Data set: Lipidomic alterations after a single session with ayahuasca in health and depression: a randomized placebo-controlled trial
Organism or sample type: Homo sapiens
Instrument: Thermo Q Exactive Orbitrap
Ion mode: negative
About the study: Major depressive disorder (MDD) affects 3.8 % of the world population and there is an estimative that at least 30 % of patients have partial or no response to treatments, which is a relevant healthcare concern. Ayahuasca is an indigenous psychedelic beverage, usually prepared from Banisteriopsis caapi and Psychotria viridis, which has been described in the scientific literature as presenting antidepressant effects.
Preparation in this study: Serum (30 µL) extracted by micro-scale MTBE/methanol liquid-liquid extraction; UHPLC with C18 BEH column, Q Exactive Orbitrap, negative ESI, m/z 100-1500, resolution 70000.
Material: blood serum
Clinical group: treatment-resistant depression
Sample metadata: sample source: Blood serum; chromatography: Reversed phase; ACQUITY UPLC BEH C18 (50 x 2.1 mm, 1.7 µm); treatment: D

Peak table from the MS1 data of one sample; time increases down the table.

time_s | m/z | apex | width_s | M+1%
227 | 376.9436 | 1.0e5 | 89 | -
228 | 216.9203 | 1.3e5 | 7 | -
228 | 274.9621 | 9.9e4 | 57 | -
229 | 141.0261 | 9.9e4 | 5 | -
230 | 433.9550 | 2.1e5 | 55 | -
230 | 512.8380 | 1.0e5 | 88 | -
230 | 300.0807 | 1.0e5 | 13 | -
230 | 188.0352 | 1.8e5 | 34 | -
230 | 376.8913 | 9.8e4 | 30 | -
231 | 550.2822 | 1.1e5 | 7 | -
231 | 141.0090 | 1.1e5 | 20 | -
233 | 270.8984 | 1.7e5 | 65 | -
233 | 393.2676 | 1.5e5 | 5 | -
233 | 429.1979 | 1.5e5 | 6 | -
233 | 271.1188 | 1.2e5 | 48 | -
233 | 419.2388 | 1.1e5 | 6 | -
233 | 323.2201 | 9.9e4 | 9 | -
234 | 413.2219 | 5.6e5 | 7 | 28
234 | 495.2250 | 1.6e5 | 6 | -
234 | 397.2443 | 1.5e5 | 7 | -
234 | 305.2486 | 1.1e5 | 10 | -
235 | 352.2238 | 2.7e5 | 7 | -
235 | 173.1043 | 1.8e5 | 36 | -
235 | 114.9362 | 9.9e4 | 19 | -
237 | 146.9598 | 1.8e5 | 20 | -
237 | 444.8635 | 1.1e5 | 125 | -
238 | 218.9632 | 1.5e5 | 25 | -
238 | 129.0193 | 1.2e5 | 74 | -
238 | 231.0872 | 1.0e5 | 24 | -
238 | 173.0454 | 9.5e4 | 22 | -
240 | 472.9170 | 9.5e4 | 5 | -
240 | 410.1619 | 1.1e5 | 6 | -
241 | 141.0112 | 2.8e5 | 47 | -
241 | 186.1135 | 1.2e5 | 13 | -
241 | 257.1395 | 9.9e4 | 14 | -
242 | 336.8936 | 1.7e5 | 79 | -
242 | 237.9504 | 1.3e5 | 30 | -
242 | 216.9200 | 1.2e5 | 9 | -
243 | 356.9769 | 1.3e5 | 20 | -
243 | 216.9943 | 3.0e5 | 34 | -
243 | 490.8728 | 9.4e4 | 15 | -
245 | 572.8046 | 1.2e5 | 30 | -
246 | 141.0117 | 2.6e5 | 19 | -
248 | 217.0134 | 3.2e5 | 28 | -
249 | 125.9000 | 1.3e5 | 24 | -
249 | 406.9359 | 1.1e5 | 11 | -
253 | 217.0902 | 1.2e5 | 22 | -
254 | 141.0225 | 2.8e5 | 56 | -
254 | 332.8837 | 9.5e4 | 35 | -
254 | 216.9178 | 1.4e5 | 17 | -
254 | 216.9881 | 1.3e5 | 12 | -
256 | 146.9600 | 1.7e5 | 17 | -
256 | 435.8606 | 1.1e5 | 52 | -
256 | 141.0123 | 2.1e5 | 5 | -
257 | 157.0057 | 1.5e5 | 59 | -
258 | 155.1076 | 1.1e5 | 13 | -
258 | 417.3220 | 1.1e5 | 32 | -
259 | 331.2640 | 3.2e5 | 7 | 34
259 | 146.9604 | 1.6e5 | 16 | -
259 | 140.9724 | 1.5e5 | 21 | -
259 | 455.2137 | 9.9e4 | 6 | -
261 | 141.0114 | 2.6e5 | 20 | -
261 | 141.0243 | 1.4e5 | 9 | -
261 | 217.0178 | 1.4e5 | 5 | -
262 | 439.2372 | 3.1e5 | 8 | 27
262 | 445.2552 | 1.3e5 | 7 | -
263 | 328.9587 | 3.6e5 | 174 | -
263 | 130.9922 | 2.2e5 | 125 | -
263 | 419.2830 | 1.0e5 | 7 | -
264 | 141.0626 | 1.3e5 | 22 | -
264 | 318.0366 | 1.0e5 | 59 | -
264 | 125.9001 | 1.2e5 | 9 | -
264 | 116.0798 | 9.6e4 | 9 | -
265 | 353.0133 | 2.6e5 | 23 | -
265 | 307.9929 | 2.5e5 | 110 | -
265 | 146.9598 | 2.0e5 | 22 | -
265 | 145.0982 | 1.7e5 | 46 | -
265 | 140.9128 | 1.5e5 | 12 | -
265 | 548.2580 | 1.0e5 | 25 | -
266 | 452.2780 | 3.6e5 | 6 | 22
266 | 216.9202 | 1.1e5 | 6 | -
270 | 256.9193 | 1.5e5 | 130 | -
270 | 343.0368 | 9.4e4 | 18 | -
271 | 410.1620 | 9.8e4 | 35 | -
271 | 112.0016 | 9.3e4 | 30 | -
272 | 435.8606 | 9.7e4 | 24 | -
273 | 171.0200 | 9.8e4 | 8 | -
274 | 618.2978 | 1.2e5 | 28 | -
274 | 363.2516 | 1.0e5 | 6 | -
275 | 217.0139 | 2.4e5 | 3 | -
277 | 141.0112 | 2.9e5 | 12 | -
277 | 189.0073 | 1.1e5 | 27 | -
277 | 141.0628 | 1.0e5 | 9 | -
277 | 187.1339 | 9.8e4 | 48 | -
278 | 165.0407 | 1.1e5 | 40 | -
278 | 217.0901 | 9.7e4 | 7 | -
279 | 141.0225 | 2.9e5 | 20 | -
280 | 413.2907 | 2.4e5 | 6 | -
280 | 478.2936 | 1.7e5 | 6 | -
282 | 329.1603 | 1.1e5 | 12 | -
282 | 375.2750 | 2.0e5 | 6 | -
282 | 564.3441 | 1.4e5 | 5 | -
282 | 141.0610 | 1.4e5 | 35 | -
283 | 125.9002 | 1.2e5 | 19 | -
284 | 176.9809 | 9.6e4 | 38 | -
285 | 307.2641 | 5.0e5 | 6 | 22
287 | 141.0112 | 3.1e5 | 22 | -
287 | 146.9599 | 1.9e5 | 22 | -
287 | 817.5790 | 1.7e5 | 56 | -
287 | 602.3462 | 1.4e5 | 7 | -
288 | 283.1915 | 9.4e4 | 47 | -
290 | 140.9721 | 1.4e5 | 34 | -
290 | 204.0263 | 9.8e4 | 17 | -
291 | 526.3147 | 3.7e5 | 8 | 28
291 | 217.0135 | 3.0e5 | 17 | -
292 | 396.1459 | 9.7e4 | 82 | -
292 | 185.0277 | 9.6e4 | 8 | -
293 | 148.9700 | 3.5e5 | 207 | -
293 | 141.0225 | 2.9e5 | 15 | -
293 | 241.1807 | 1.0e5 | 92 | -
294 | 568.9477 | 9.5e4 | 16 | -
295 | 626.3460 | 1.9e5 | 6 | 30
296 | 230.0280 | 1.1e5 | 57 | -
298 | 146.9602 | 2.0e5 | 40 | -
299 | 175.0974 | 9.6e4 | 47 | -
300 | 457.9982 | 1.1e5 | 37 | -
301 | 141.0220 | 2.5e5 | 27 | -
301 | 216.9196 | 1.2e5 | 9 | -
302 | 197.9630 | 2.9e5 | 64 | -
302 | 217.0902 | 1.2e5 | 12 | -
303 | 216.9943 | 2.7e5 | 15 | -
303 | 142.9097 | 1.1e5 | 50 | -
303 | 418.9127 | 9.4e4 | 39 | -
304 | 375.2932 | 9.6e4 | 35 | -
305 | 567.2244 | 1.4e5 | 37 | -
307 | 204.0263 | 1.2e5 | 120 | -
308 | 216.9888 | 1.4e5 | 10 | -
308 | 407.2651 | 1.2e5 | 49 | -
308 | 552.3305 | 4.4e5 | 9 | 31
308 | 816.5762 | 2.8e5 | 115 | -
308 | 300.2625 | 1.0e5 | 57 | -
309 | 578.3458 | 2.0e5 | 8 | 43
310 | 295.2640 | 1.1e5 | 6 | -
311 | 396.9825 | 1.2e5 | 40 | -
311 | 243.9529 | 1.2e5 | 44 | -
311 | 411.1614 | 9.9e4 | 5 | -
313 | 217.0124 | 2.9e5 | 11 | -
314 | 375.2749 | 2.0e5 | 6 | -
314 | 671.2674 | 1.7e5 | 7 | -
314 | 141.0624 | 1.3e5 | 16 | -
314 | 698.2862 | 9.8e4 | 5 | -
315 | 141.0226 | 2.9e5 | 30 | -
315 | 357.1918 | 1.0e5 | 16 | -
316 | 378.9849 | 1.1e5 | 38 | -
316 | 431.2283 | 9.8e4 | 25 | -
316 | 225.1133 | 9.7e4 | 8 | -
316 | 162.0196 | 1.2e5 | 40 | -
316 | 221.9993 | 1.2e5 | 52 | -
316 | 624.2360 | 1.1e5 | 45 | 47
316 | 331.1762 | 9.6e4 | 35 | -
317 | 131.0349 | 9.5e4 | 11 | -
318 | 541.3226 | 9.4e4 | 14 | -
319 | 141.0111 | 2.7e5 | 17 | -
319 | 216.9191 | 1.5e5 | 14 | -
319 | 217.0138 | 3.3e5 | 19 | -
319 | 178.9631 | 1.0e5 | 14 | -
320 | 430.8352 | 1.5e5 | 21 | -
321 | 217.0898 | 1.5e5 | 12 | -
321 | 146.9610 | 1.3e5 | 6 | -
321 | 141.0247 | 1.2e5 | 15 | -
322 | 146.9606 | 1.7e5 | 30 | -
322 | 141.0614 | 1.4e5 | 12 | -
322 | 271.1188 | 1.4e5 | 32 | -
322 | 209.0043 | 1.3e5 | 84 | -
322 | 178.0954 | 1.1e5 | 79 | -
322 | 424.8559 | 1.1e5 | 10 | -
322 | 343.1758 | 9.7e4 | 12 | -
323 | 470.2604 | 1.4e5 | 45 | -
324 | 132.9234 | 1.1e5 | 128 | -
324 | 418.9127 | 1.2e5 | 12 | -
324 | 241.1445 | 1.1e5 | 167 | -
324 | 216.9155 | 1.1e5 | 8 | -
325 | 390.3142 | 4.5e5 | 6 | -
325 | 159.9755 | 2.3e5 | 11 | -
325 | 231.0873 | 1.1e5 | 51 | -
325 | 285.2707 | 1.1e5 | 33 | -
326 | 445.2570 | 2.7e5 | 6 | -
326 | 619.2999 | 2.7e5 | 7 | -
326 | 354.0132 | 2.2e5 | 6 | -
326 | 389.0781 | 1.9e5 | 7 | -
326 | 217.0869 | 1.5e5 | 16 | -
326 | 465.2794 | 1.4e5 | 4 | -
326 | 689.5576 | 1.3e5 | 5 | -
326 | 126.9872 | 1.3e5 | 9 | -
326 | 213.1134 | 1.1e5 | 20 | -
326 | 224.0232 | 1.1e5 | 136 | -
327 | 476.9844 | 1.6e5 | 19 | -
327 | 339.2904 | 1.5e5 | 9 | -
327 | 661.5261 | 1.5e5 | 4 | -
327 | 331.1397 | 1.4e5 | 32 | -
